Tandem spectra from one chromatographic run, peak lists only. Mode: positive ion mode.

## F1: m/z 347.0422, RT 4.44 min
[96.0689]=0.078 | [105.0572]=0.128 | [123.0790]=0.234 | [124.0873]=1.000 | [125.0910]=0.100 | [131.0038]=0.091 |
[170.0284]=0.106 | [170.9962]=0.150 | [186.0341]=0.202 | [189.0073]=0.157 | [191.0246]=0.103 | [204.0444]=0.687 |
[213.0786]=0.575 | [213.1135]=0.107 | [214.0874]=0.507 | [227.1315]=0.081 | [228.0969]=0.103 | [230.0821]=0.097 |
[245.0668]=0.080 | [278.0524]=0.105 | [278.0840]=0.105 | [279.0885]=0.108

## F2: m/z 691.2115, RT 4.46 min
[124.0881]=0.090 | [136.0850]=0.034 | [170.0281]=0.080 | [204.0453]=0.073 | [213.0788]=0.099 | [214.0871]=0.132 |
[226.0858]=0.060 | [227.0882]=0.035 | [227.1303]=0.037 | [278.0126]=0.032 | [278.0488]=0.443 | [279.0499]=0.074 |
[279.0924]=0.147 | [280.0442]=0.048 | [291.0914]=0.522 | [292.0986]=0.207 | [335.1469]=0.041 | [399.1126]=1.000 |
[400.1166]=0.266 | [401.1168]=0.062 | [568.1340]=0.130 | [691.2126]=0.123

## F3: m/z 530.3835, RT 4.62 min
[116.0699]=0.028 | [116.1074]=0.102 | [149.0163]=0.020 | [383.0140]=0.028 | [530.3849]=1.000

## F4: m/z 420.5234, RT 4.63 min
[98.9780]=0.204 | [112.9914]=0.133 | [131.0030]=1.000 | [149.0128]=0.952 | [156.0034]=0.113 | [167.0243]=0.668 |
[179.0183]=0.124 | [191.0224]=0.116 | [331.9538]=0.150 | [393.9717]=0.110 | [413.9659]=0.104

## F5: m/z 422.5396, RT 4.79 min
[112.9924]=0.252 | [131.0019]=0.976 | [149.0126]=1.000 | [167.0229]=0.443 | [223.0497]=0.248 | [393.9694]=0.205

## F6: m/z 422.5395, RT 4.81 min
[112.9940]=0.113 | [131.0027]=0.641 | [149.0123]=1.000 | [167.0233]=0.513 | [219.0154]=0.122 | [223.0511]=0.216 |
[241.0610]=0.088 | [393.9781]=0.114

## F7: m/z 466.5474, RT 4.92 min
[98.9772]=0.604 | [116.9862]=0.368 | [131.0030]=0.514 | [149.0113]=0.423 | [170.9969]=1.000 | [177.0062]=0.345 |
[182.9984]=0.354 | [189.0075]=0.382 | [191.0251]=0.509 | [207.0178]=0.354 | [221.0330]=0.373 | [304.9863]=0.436 |
[455.9863]=0.345

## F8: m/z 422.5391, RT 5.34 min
[98.9796]=0.146 | [100.9918]=0.099 | [131.0009]=0.674 | [149.0133]=1.000 | [167.0247]=0.615 | [170.9955]=0.117 |
[223.0508]=0.124 | [227.9619]=0.106 | [247.9359]=0.107

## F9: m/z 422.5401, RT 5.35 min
[116.9855]=0.114 | [131.0014]=0.736 | [134.9994]=0.147 | [146.9976]=0.119 | [149.0119]=1.000 | [153.0069]=0.120 |
[167.0237]=0.469 | [203.0213]=0.111 | [313.0909]=0.113 | [331.9549]=0.144 | [373.9693]=0.126 | [393.9730]=0.125 |
[413.9745]=0.170

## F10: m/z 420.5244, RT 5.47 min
[131.0012]=0.551 | [133.0668]=0.134 | [149.0128]=1.000 | [167.0243]=0.563 | [201.0114]=0.134 | [393.9735]=0.143

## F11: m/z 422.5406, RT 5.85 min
[131.0016]=1.000 | [149.0143]=0.626 | [167.0210]=0.429 | [297.4978]=0.288 | [308.4883]=0.208 | [317.4996]=0.301 |
[376.5156]=0.387

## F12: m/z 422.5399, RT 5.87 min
[98.9775]=0.321 | [131.0018]=0.959 | [149.0127]=1.000 | [167.0238]=0.517 | [169.0167]=0.148 | [207.0206]=0.154 |
[413.9852]=0.148

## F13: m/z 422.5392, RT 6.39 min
[131.0025]=0.932 | [149.0134]=1.000 | [167.0205]=0.386 | [189.0049]=0.179 | [223.0468]=0.168 | [256.0049]=0.160 |
[393.9698]=0.218

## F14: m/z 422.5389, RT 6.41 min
[131.0017]=0.711 | [149.0137]=1.000 | [167.0233]=0.572 | [223.0461]=0.183 | [237.0262]=0.183

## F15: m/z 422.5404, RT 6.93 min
[116.9880]=0.246 | [131.0012]=0.877 | [149.0122]=1.000 | [167.0225]=0.599 | [223.0504]=0.202 | [393.9728]=0.192

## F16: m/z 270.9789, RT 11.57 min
[90.9785]=0.050 | [104.9943]=0.059 | [132.9883]=0.204 | [135.0031]=1.000 | [148.0856]=0.052 | [203.0565]=0.100 |
[230.1442]=0.053

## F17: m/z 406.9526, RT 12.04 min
[132.9868]=0.268 | [135.0032]=1.000 | [158.9657]=0.054 | [184.9837]=0.107 | [200.9734]=0.073 | [203.0512]=0.068 |
[270.9774]=0.055 | [405.1849]=0.058

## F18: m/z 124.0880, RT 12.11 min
[62.9319]=0.130 | [64.9300]=0.063 | [83.0623]=0.334 | [107.0603]=0.210 | [122.0939]=0.047 | [124.0874]=1.000

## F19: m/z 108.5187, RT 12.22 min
[57.9360]=0.457 | [88.0021]=0.250 | [97.0102]=1.000 | [99.9490]=0.268 | [100.9453]=0.234 | [101.9474]=0.507 |
[106.0159]=0.330

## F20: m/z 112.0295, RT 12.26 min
[57.9375]=0.537 | [59.9320]=0.777 | [72.9371]=0.816 | [74.9394]=0.437 | [82.9818]=0.506 | [90.9476]=0.799 |
[93.0223]=0.830 | [97.0117]=0.965 | [98.0089]=0.498 | [99.9483]=1.000 | [101.9487]=0.777 | [102.9523]=0.441 |
[103.9447]=0.493 | [106.0173]=0.672 | [108.9568]=0.332

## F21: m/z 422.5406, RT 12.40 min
[98.9774]=0.320 | [112.9922]=0.119 | [131.0024]=1.000 | [149.0129]=0.965 | [164.9849]=0.142 | [166.9862]=0.113 |
[167.0229]=0.557 | [173.8666]=0.179 | [223.0537]=0.132 | [246.9071]=0.127 | [265.9186]=0.171 | [269.9370]=0.111 |
[271.9347]=0.127 | [279.8984]=0.114 | [290.9244]=0.123 | [308.9379]=0.117 | [393.9699]=0.116 | [413.9847]=0.127

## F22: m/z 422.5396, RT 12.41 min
[131.0022]=0.613 | [149.0137]=1.000 | [151.0126]=0.096 | [167.0232]=0.427 | [226.8947]=0.089 | [233.8958]=0.106 |
[251.9010]=0.109 | [252.9090]=0.108 | [295.9238]=0.090 | [318.9945]=0.089

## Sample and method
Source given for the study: food metagenome
Acquired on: maXis
Sample: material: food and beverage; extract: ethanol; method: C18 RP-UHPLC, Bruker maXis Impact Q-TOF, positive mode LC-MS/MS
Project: Global Foodomics dataset 3500
Repository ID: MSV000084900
